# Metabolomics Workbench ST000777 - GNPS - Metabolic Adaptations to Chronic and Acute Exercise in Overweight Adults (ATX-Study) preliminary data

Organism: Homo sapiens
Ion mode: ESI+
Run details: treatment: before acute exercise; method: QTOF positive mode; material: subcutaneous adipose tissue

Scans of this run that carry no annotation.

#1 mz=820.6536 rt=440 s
strong (>30%): 762.597
medium (5-30%): 184.073

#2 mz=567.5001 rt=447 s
strong (>30%): 549.488 549.537 567.498
medium (5-30%): 236.235 237.233 264.267 265.281 285.239 311.258 313.269 339.284 531.515 549.572

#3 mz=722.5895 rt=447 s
strong (>30%): 477.354 581.535
medium (5-30%): 423.310 425.329 449.326 451.338 479.375 505.385 521.459 547.465 579.534 580.539 601.526 705.547 705.572
weak (<5%): 575.508 662.503 687.542

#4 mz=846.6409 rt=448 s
strong (>30%): 661.610 788.610 846.643
medium (5-30%): 184.073 603.540
weak (<5%): 573.373 828.669

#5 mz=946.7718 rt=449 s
strong (>30%): 604.596 617.510 629.474 911.728 928.702
medium (5-30%): 264.272 277.216 491.364 586.589 601.511 611.462 615.495 622.609 628.463 631.490 744.593 771.598 787.607 816.598 893.719 893.751 929.739
weak (<5%): 531.400 744.569 762.589 811.647 875.710 943.676

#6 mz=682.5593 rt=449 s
strong (>30%): 549.485 609.400 665.460 682.559
medium (5-30%): 383.276 409.294 411.310 437.323 439.200 497.269 553.327 553.341 608.391 664.459 665.493
weak (<5%): 367.281 440.207 495.269 524.478 552.328 564.371

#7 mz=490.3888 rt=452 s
strong (>30%): 100.114 490.390
medium (5-30%): 83.085 149.028 391.291

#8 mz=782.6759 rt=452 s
strong (>30%): 483.367 509.384 577.518 747.610
medium (5-30%): 184.074 227.127 491.373 765.621
weak (<5%): 390.307 641.576 723.495

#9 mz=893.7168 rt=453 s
strong (>30%): 893.718
medium (5-30%): 602.444 762.596 858.694
weak (<5%): 277.217 386.205 549.482 549.496 550.478 550.506 561.451 562.445 563.470 564.478 576.501 586.453 586.482 602.464 603.472 604.545 613.481 614.506 620.459 629.466 720.587 811.586 811.617 833.513 840.677 842.675 842.704 857.706 875.632 875.682 875.730 876.683

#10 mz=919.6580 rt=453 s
strong (>30%): 646.472 884.705 902.712 919.667
medium (5-30%): 293.211 294.213 589.477 591.497 592.497 605.475 606.480 645.472 866.694 868.711
weak (<5%): 277.212 278.219 576.499 588.477 590.499 602.439 627.462 630.464 788.626

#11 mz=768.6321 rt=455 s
strong (>30%): 439.377 517.423 533.419 575.504 627.532 717.607 733.596
medium (5-30%): 184.073 241.199 257.211 259.205 261.220 277.218 339.291 411.313 435.309 467.334 469.348 477.359 494.370 495.366 505.393 523.388 523.486 551.505 577.510 578.534 579.530 589.469 686.428 699.586 709.509 715.595 750.615 751.602 766.157

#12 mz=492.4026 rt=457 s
strong (>30%): 102.129 492.407
medium (5-30%): 60.085 88.115 363.175 419.227 475.292 475.311
weak (<5%): 251.047

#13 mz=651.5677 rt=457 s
strong (>30%): 59.064 88.113 261.127 354.274 355.287 380.278 407.313 434.336 435.342 436.342 464.376 490.391 517.421 518.420 534.518
medium (5-30%): 263.232 408.334 435.364 436.361 490.407 518.438 546.464

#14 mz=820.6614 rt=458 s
strong (>30%): 820.657
medium (5-30%): 505.385 521.381 523.398 529.390 547.392 575.497 577.514 603.452 762.596 767.611 803.625
weak (<5%): 184.075 293.210 313.282 429.239 493.405 493.431 503.369 519.433 531.390 546.364 549.403 549.435 549.487 551.492 561.382 575.419 601.521 741.593 761.543 762.626 785.612 785.636 802.635 818.019

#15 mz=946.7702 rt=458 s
strong (>30%): 911.727 946.758
medium (5-30%): 601.518 615.494 617.512 629.475 631.491 893.722 929.734
weak (<5%): 293.208 493.396 507.370 529.384 547.396 587.496 604.608 611.472 618.518 627.466 632.503 633.507 646.483 647.478 787.597 793.646 811.635 816.599 829.654 877.740 928.693

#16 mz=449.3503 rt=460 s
strong (>30%): 59.064 449.344

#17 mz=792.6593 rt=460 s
strong (>30%): 493.352 519.368 521.382 549.486 577.516 603.530
medium (5-30%): 184.074 339.287 475.332 491.339 501.354 547.398 575.503 607.565 733.506 757.591 757.624 774.640 775.607
weak (<5%): 100.113 748.651

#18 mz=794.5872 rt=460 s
strong (>30%): 293.212 467.405 521.384 549.411 577.448 759.606
medium (5-30%): 132.138 184.072 465.397 477.355 495.368 503.371 531.407 559.436 577.503 577.531 589.494 601.516 603.551 605.475 605.535 699.264 735.531 741.583 741.609 743.615 776.631 777.612
weak (<5%): 277.218

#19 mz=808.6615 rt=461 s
strong (>30%): 773.626 808.657
medium (5-30%): 227.127 491.367 509.382 517.378 535.398 577.518 603.536 749.504 755.618 791.650
weak (<5%): 146.156 171.101 184.073 313.274 339.287 391.303 507.364 507.384 511.388 517.402 531.406 535.362 549.410 550.485 563.419 563.506 579.538 601.518 625.522 667.592 748.511 790.597 790.651

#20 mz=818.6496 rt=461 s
strong (>30%): 818.642
medium (5-30%): 519.367 521.378 545.385 547.397 575.500 731.573
weak (<5%): 163.110 209.115 339.284 340.294 371.234 392.284 392.300 527.365 589.528 601.507 603.549 633.565 633.585 699.474 730.575 758.498 758.526 758.565 759.534 760.596 783.594 783.614 800.591 800.630 801.576 801.617 801.642

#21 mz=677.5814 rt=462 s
strong (>30%): 617.177 677.590
medium (5-30%): 59.063 490.394 579.533 616.150 616.180

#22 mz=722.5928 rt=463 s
strong (>30%): 575.502 722.586
medium (5-30%): 425.327 449.322 451.347 477.357 549.478 581.539 607.563
weak (<5%): 59.063 263.245 313.275 335.265 423.305 426.339 451.326 505.382 577.501 579.533 589.529 603.526 607.584 663.429 705.564

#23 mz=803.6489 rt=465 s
strong (>30%): 413.266
medium (5-30%): 184.074 603.458 760.527
weak (<5%): 59.063 551.517 785.618

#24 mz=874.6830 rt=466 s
strong (>30%): 874.684
medium (5-30%): 575.498 787.665 857.677 857.706
weak (<5%): 184.073 277.217 545.444 547.480 549.468 559.436 561.447 563.459 563.483 575.389 577.512 589.489 595.448 601.411 601.440 601.456 601.511 601.530 603.527 611.467 613.478 629.484 715.542 715.569 816.695 821.665 839.660 839.687 856.666 856.717 857.645

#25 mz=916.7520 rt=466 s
strong (>30%): 575.504 643.454 881.681 899.693
medium (5-30%): 289.181 571.463 573.482 587.472 589.482 601.442 605.470 617.437 619.464 625.444 627.462 645.467 687.529 863.678 898.702
weak (<5%): 307.187 603.458 856.625 858.663

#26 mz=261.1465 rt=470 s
strong (>30%): 98.975
medium (5-30%): 99.976 141.007 160.001

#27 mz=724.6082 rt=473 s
strong (>30%): 451.338 724.603
medium (5-30%): 425.325 453.353 479.373 549.487 563.495 577.514 664.454
weak (<5%): 239.236 364.257 423.309 439.327 465.362 507.410 523.451 523.479 603.532 605.538 608.385 707.571

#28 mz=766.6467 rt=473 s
strong (>30%): 766.647
medium (5-30%): 184.073 465.384 466.360 467.363 469.351 493.387 521.385 547.468 575.501 577.520 579.517 581.534 625.515 707.477 731.606 749.641
weak (<5%): 88.112 339.284 449.336 451.340 479.378 492.367 493.412 495.384 503.385 523.471 549.487 549.507 580.544 589.510 605.513 713.598 731.640 748.594 749.602

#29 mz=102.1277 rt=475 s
strong (>30%): 60.048 102.130
medium (5-30%): 60.084
weak (<5%): 58.068

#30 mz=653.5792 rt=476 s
strong (>30%): 59.063 408.310 410.333 435.351 436.354 437.359 438.365 464.374 466.404 520.454 636.540
medium (5-30%): 121.103 184.179 210.191 353.266 354.283 355.276 355.293 356.279 356.298 381.285 382.315 409.322 409.345 439.379 463.369 465.391 491.402 492.417 519.434 520.427 547.475 548.473
weak (<5%): 382.299

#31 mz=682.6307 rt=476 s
strong (>30%): 88.114 665.455 682.627
medium (5-30%): 88.079 496.268 497.278 552.335 553.335 609.408 664.491 664.622 665.565
weak (<5%): 609.433

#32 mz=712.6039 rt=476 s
strong (>30%): 439.341 712.605
medium (5-30%): 411.311 438.331 467.374 523.474 551.500 578.524 579.527
weak (<5%): 412.320 413.313 437.323 495.402 537.493

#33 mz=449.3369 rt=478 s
strong (>30%): 59.063 449.338

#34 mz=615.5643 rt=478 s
strong (>30%): 580.524 615.570
medium (5-30%): 313.272 314.278 315.278 316.285 340.291 341.299 342.302 578.513 579.527 598.539
weak (<5%): 412.343 542.485

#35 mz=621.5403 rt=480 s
strong (>30%): 339.289 603.534 603.590 621.539
medium (5-30%): 262.251 263.260 265.254
weak (<5%): 280.264 337.272 529.496 585.568 602.591

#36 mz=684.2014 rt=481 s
strong (>30%): 684.197
medium (5-30%): 281.051 341.016 355.070 429.086
weak (<5%): 73.050 207.031 221.084 267.000 295.103 324.985 400.981 475.009 682.013

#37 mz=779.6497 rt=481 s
strong (>30%): 779.642
medium (5-30%): 321.211 604.526 659.496 719.505
weak (<5%): 59.063 278.225 462.294 478.362 479.346 479.368 480.339 480.379 481.376 482.348 482.385 504.392 505.379 506.363 506.397 520.449 534.415 561.453 562.455 576.503 577.507 590.490 592.510 603.536 744.600 744.636 762.618 762.645

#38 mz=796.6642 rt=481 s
strong (>30%): 467.408 533.416 561.450 745.632 761.626
medium (5-30%): 184.073 261.219 277.217 437.328 489.397 497.376 505.388 517.422 522.377 523.393 545.455 573.483 589.476 603.528 605.545 727.618 737.526 743.614 778.654
weak (<5%): 313.273 439.345 479.372 737.571

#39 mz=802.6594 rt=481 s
strong (>30%): 184.073 503.371 505.388 785.627
medium (5-30%): 185.076 529.387 601.522 713.529 714.537 767.617 784.606
weak (<5%): 546.397

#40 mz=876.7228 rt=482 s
strong (>30%): 841.683 876.717
medium (5-30%): 547.467 559.436 561.452 577.517 587.464 613.481 717.565 823.679 859.696
weak (<5%): 184.072 277.217 463.341 489.359 491.371 549.481 563.470 577.441 595.473 603.460 603.528 605.543 615.503 631.486 727.588 858.693
